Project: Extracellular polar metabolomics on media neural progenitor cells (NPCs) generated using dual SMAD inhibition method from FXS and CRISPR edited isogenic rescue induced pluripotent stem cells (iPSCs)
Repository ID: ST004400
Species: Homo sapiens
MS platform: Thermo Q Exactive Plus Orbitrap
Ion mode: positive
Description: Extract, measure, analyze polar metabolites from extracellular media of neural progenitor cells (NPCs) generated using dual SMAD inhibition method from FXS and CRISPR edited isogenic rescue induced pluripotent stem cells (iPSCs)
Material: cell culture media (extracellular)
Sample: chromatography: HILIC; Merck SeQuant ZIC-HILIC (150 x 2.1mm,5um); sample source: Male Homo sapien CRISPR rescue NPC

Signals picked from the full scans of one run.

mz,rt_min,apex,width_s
291.084,3.19,2.1e5,77
150.128,3.19,1.8e5,34
186.222,3.19,1.7e5,20
348.325,3.19,1.0e5,20
377.120,3.19,9.4e4,10
235.118,3.19,9.1e4,23
223.107,3.19,7.8e4,36
277.104,3.22,5.6e5,80
321.130,3.22,5.4e5,58
453.209,3.22,4.6e5,66
349.125,3.22,3.5e5,24
305.099,3.22,3.3e5,20
213.232,3.22,2.8e5,16
261.130,3.22,2.4e5,87
217.104,3.22,2.1e5,24
305.157,3.22,2.0e5,68
258.279,3.22,2.0e5,16
335.110,3.22,1.9e5,73
123.063,3.22,1.9e5,11
164.082,3.22,1.8e5,17
275.089,3.22,1.7e5,54
379.136,3.22,1.5e5,47
467.188,3.22,1.4e5,40
297.154,3.22,1.3e5,53
282.154,3.22,1.3e5,53
458.259,3.22,1.2e5,17
261.073,3.22,1.0e5,67
606.369,3.22,1.0e5,7
511.215,3.22,9.1e4,44
189.113,3.22,8.3e4,37
680.405,3.22,8.2e4,13
178.109,3.22,7.9e4,51
421.146,3.22,7.1e4,14
139.106,3.22,6.8e4,23
221.017,3.24,3.1e5,34
178.116,3.24,2.8e5,33
123.070,3.24,1.8e5,9
123.067,3.24,1.4e5,21
423.162,3.24,1.3e5,31
123.045,3.24,1.1e5,14
166.086,3.24,1.1e5,61
542.265,3.24,1.0e5,9
124.061,3.24,9.7e4,16
165.066,3.24,8.9e4,138
213.159,3.24,8.6e4,102
180.113,3.24,6.6e4,11
119.049,3.26,2.5e5,64
223.015,3.26,1.6e5,30
261.121,3.26,7.5e4,31
319.160,3.29,3.2e5,21
97.040,3.29,2.5e5,11
166.040,3.29,2.1e5,13
319.136,3.29,1.0e5,33
177.139,3.29,9.5e4,83
259.115,3.29,8.2e4,17
115.050,3.29,7.7e4,41
223.165,3.29,7.3e4,30
407.131,3.29,6.2e4,20
283.077,3.31,1.5e5,9
263.096,3.31,1.4e5,17
289.125,3.31,1.2e5,51
240.143,3.31,8.1e4,49
154.050,3.31,7.0e4,20
178.114,3.33,3.0e5,40
178.133,3.33,2.0e5,56
188.092,3.33,1.9e5,37
167.024,3.33,1.7e5,7
399.027,3.33,1.1e5,23
168.076,3.33,9.7e4,23
168.038,3.33,9.1e4,6
111.044,3.33,8.1e4,31
252.144,3.33,7.1e4,10
239.248,3.33,5.0e4,9
233.914,3.36,3.0e5,11
235.913,3.36,2.3e5,17
257.149,3.36,8.3e4,46
119.084,3.36,7.1e4,31
196.133,3.38,1.9e5,44
140.070,3.38,1.3e5,30
100.051,3.38,6.4e4,14
148.097,3.40,5.8e5,125
250.093,3.40,4.4e5,44
148.042,3.40,2.4e5,13
180.129,3.40,2.3e5,53
164.092,3.40,1.9e5,27
112.076,3.40,1.6e5,24
203.139,3.40,1.5e5,24
326.243,3.40,1.2e5,21
249.144,3.40,7.8e4,29
188.128,3.40,7.4e4,17
248.112,3.40,6.7e4,14
179.119,3.43,1.8e5,46
103.956,3.43,1.4e5,17
248.077,3.43,1.0e5,135
118.083,3.43,6.6e4,20
127.039,3.43,6.6e4,20
141.138,3.43,6.5e4,21
227.102,3.43,6.4e4,7
101.108,3.45,1.7e5,137
142.123,3.45,9.2e4,37
92.058,3.45,7.4e4,31
160.901,3.45,7.1e4,17
170.117,3.48,2.1e5,19
372.318,3.48,1.5e5,119
122.077,3.48,8.2e4,11
214.099,3.48,6.1e4,9
180.088,3.48,5.1e4,11
144.065,3.50,2.2e5,67
150.077,3.50,1.9e5,20
118.082,3.50,1.1e5,57
119.085,3.50,9.7e4,14
208.022,3.50,7.5e4,7
178.098,3.50,7.1e4,14
296.170,3.50,7.0e4,34
245.113,3.50,5.6e4,14
152.070,3.52,3.9e5,4
128.954,3.52,1.8e5,82
197.092,3.52,1.1e5,130
71.061,3.52,6.6e4,13
164.118,3.52,5.1e4,9
118.091,3.55,9.9e4,11
197.103,3.55,7.4e4,16
270.154,3.55,7.0e4,44
129.055,3.55,5.2e4,10
253.128,3.57,2.3e5,40
84.045,3.57,1.5e5,59
477.309,3.57,7.5e4,23
136.075,3.57,6.8e4,21
251.054,3.57,6.7e4,10
284.331,3.57,6.6e4,11
257.959,3.57,6.3e4,9
235.080,3.57,5.4e4,14
182.165,3.60,1.0e5,29
122.086,3.60,7.6e4,20
210.079,3.62,2.9e5,19
176.118,3.62,6.0e4,29
139.098,3.62,5.9e4,10
206.102,3.62,5.7e4,26
103.123,3.62,4.2e4,13
178.116,3.64,1.8e5,20
87.056,3.64,1.7e5,26
221.092,3.64,6.7e4,17
207.076,3.64,4.5e4,17
652.410,3.67,9.2e4,32
176.875,3.67,9.0e4,33
231.084,3.67,8.3e4,11
143.034,3.67,7.6e4,46
114.128,3.67,7.1e4,21
518.316,3.67,6.2e4,19
206.067,3.67,5.9e4,11
495.219,3.67,5.6e4,13
128.143,3.67,5.5e4,16
143.154,3.67,5.3e4,13
193.097,3.69,2.8e5,22
274.054,3.69,1.1e5,17
93.045,3.69,1.1e5,17
177.095,3.69,9.7e4,110
158.173,3.69,7.0e4,11
511.214,3.69,6.4e4,27
134.071,3.69,6.4e4,24
187.144,3.69,6.3e4,24
97.076,3.71,4.4e5,73
135.063,3.71,3.0e5,16
131.086,3.71,2.4e5,174
252.109,3.71,9.3e4,16
119.085,3.71,8.9e4,10
451.193,3.71,8.7e4,17
72.045,3.71,8.0e4,41
129.139,3.71,6.1e4,9
171.078,3.74,4.7e5,14
140.070,3.74,1.3e5,16
263.081,3.74,1.1e5,63
182.048,3.74,1.1e5,80
146.027,3.74,9.9e4,23
197.981,3.74,8.7e4,7
153.077,3.74,7.5e4,22
126.091,3.74,6.6e4,17
135.092,3.74,6.3e4,10
191.092,3.74,6.0e4,14
170.093,3.76,2.0e5,14
124.039,3.76,1.8e5,39
170.059,3.76,1.7e5,14
207.017,3.76,1.3e5,159
366.160,3.76,8.7e4,11
389.257,3.76,7.2e4,17
119.084,3.76,7.1e4,63
184.144,3.76,6.5e4,22
196.077,3.76,6.3e4,13
112.112,3.76,5.5e4,16
91.055,3.79,4.7e5,9
170.065,3.79,2.3e5,11
185.092,3.79,2.0e5,162
169.133,3.79,7.4e4,49
225.123,3.79,7.1e4,10
185.201,3.81,1.7e5,22
234.185,3.81,6.8e4,17
177.066,3.81,6.1e4,62
106.065,3.83,1.1e5,20
365.206,3.83,1.1e5,70
550.628,3.83,7.2e4,37
